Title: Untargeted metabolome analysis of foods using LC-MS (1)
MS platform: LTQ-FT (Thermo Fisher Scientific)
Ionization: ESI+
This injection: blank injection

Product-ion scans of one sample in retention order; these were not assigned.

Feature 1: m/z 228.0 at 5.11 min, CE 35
strong (>30%): 186.8

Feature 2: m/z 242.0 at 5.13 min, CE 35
strong (>30%): 200.9
weak (<5%): 214.0 231.5 223.2

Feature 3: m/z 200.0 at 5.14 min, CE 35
strong (>30%): 158.9

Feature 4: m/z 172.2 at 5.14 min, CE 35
strong (>30%): 130.8
medium (5-30%): 154.0 148.9 112.7

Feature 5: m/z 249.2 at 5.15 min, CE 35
strong (>30%): 173.0 114.7
medium (5-30%): 193.1 231.0 203.1 175.1 116.8 220.9
weak (<5%): 159.0 232.1 220.3 207.2

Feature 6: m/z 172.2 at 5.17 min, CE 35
strong (>30%): 130.8
medium (5-30%): 154.1
weak (<5%): 160.1

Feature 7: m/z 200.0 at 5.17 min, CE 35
strong (>30%): 158.9
weak (<5%): 176.4

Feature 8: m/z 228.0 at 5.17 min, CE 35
strong (>30%): 186.8
weak (<5%): 204.8

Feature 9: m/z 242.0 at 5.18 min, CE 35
strong (>30%): 200.9
weak (<5%): 213.9

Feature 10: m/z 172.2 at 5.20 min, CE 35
strong (>30%): 130.8
medium (5-30%): 148.9 112.7
weak (<5%): 153.9

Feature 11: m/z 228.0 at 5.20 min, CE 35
strong (>30%): 186.8

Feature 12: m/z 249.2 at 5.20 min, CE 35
strong (>30%): 173.0 114.8 203.0
medium (5-30%): 172.4 231.1 175.0 221.2
weak (<5%): 100.9 117.0 193.0 237.0 213.1 175.8

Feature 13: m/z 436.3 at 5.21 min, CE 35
strong (>30%): 391.0
medium (5-30%): 260.7
weak (<5%): 188.8 237.0

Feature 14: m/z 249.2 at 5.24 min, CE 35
strong (>30%): 172.9 114.8
medium (5-30%): 203.0 231.0 116.8 221.0 174.8
weak (<5%): 158.9

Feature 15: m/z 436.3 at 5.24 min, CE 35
strong (>30%): 390.9
medium (5-30%): 430.8 261.0 419.0 260.2
weak (<5%): 394.8

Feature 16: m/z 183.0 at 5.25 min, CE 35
strong (>30%): 141.8

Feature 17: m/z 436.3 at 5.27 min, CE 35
strong (>30%): 391.0
weak (<5%): 417.8 404.5 393.2 419.2

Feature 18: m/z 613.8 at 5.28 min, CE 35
strong (>30%): 258.4 596.4 334.4

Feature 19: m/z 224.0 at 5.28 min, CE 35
strong (>30%): 183.0
medium (5-30%): 207.1 208.0 200.9 206.4
weak (<5%): 193.1

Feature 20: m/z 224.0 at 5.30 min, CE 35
strong (>30%): 182.9 207.2
medium (5-30%): 200.9 208.1
weak (<5%): 193.0 177.9

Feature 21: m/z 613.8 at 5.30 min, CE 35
strong (>30%): 582.0 390.4
medium (5-30%): 537.8 597.0

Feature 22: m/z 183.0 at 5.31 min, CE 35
strong (>30%): 141.8

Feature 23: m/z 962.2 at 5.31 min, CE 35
strong (>30%): 898.5
medium (5-30%): 780.8

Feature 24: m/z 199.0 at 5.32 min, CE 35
strong (>30%): 158.0 163.1 135.3 114.1 181.1
medium (5-30%): 124.3 108.0 153.1 122.1 83.1

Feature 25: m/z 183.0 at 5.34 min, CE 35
strong (>30%): 141.8

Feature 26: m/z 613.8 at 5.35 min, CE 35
strong (>30%): 599.1 591.6 533.5
medium (5-30%): 551.8 577.5 567.7 582.4 375.8 487.0

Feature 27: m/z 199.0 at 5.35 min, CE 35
strong (>30%): 96.9 157.9 100.0 93.0 114.1 181.0 82.9 135.1 81.0
medium (5-30%): 129.1 128.0 180.2 110.9 120.9

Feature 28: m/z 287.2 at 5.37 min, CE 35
strong (>30%): 245.4 224.9 213.1 223.0 186.9
medium (5-30%): 246.1 246.8 241.3

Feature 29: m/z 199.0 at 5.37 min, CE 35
strong (>30%): 158.0
medium (5-30%): 135.3 96.9 157.2 199.1 142.2 181.0 100.1 97.9 95.0 121.0 82.8 180.3 111.0

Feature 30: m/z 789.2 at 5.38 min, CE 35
strong (>30%): 752.4 300.4
medium (5-30%): 492.1 443.0
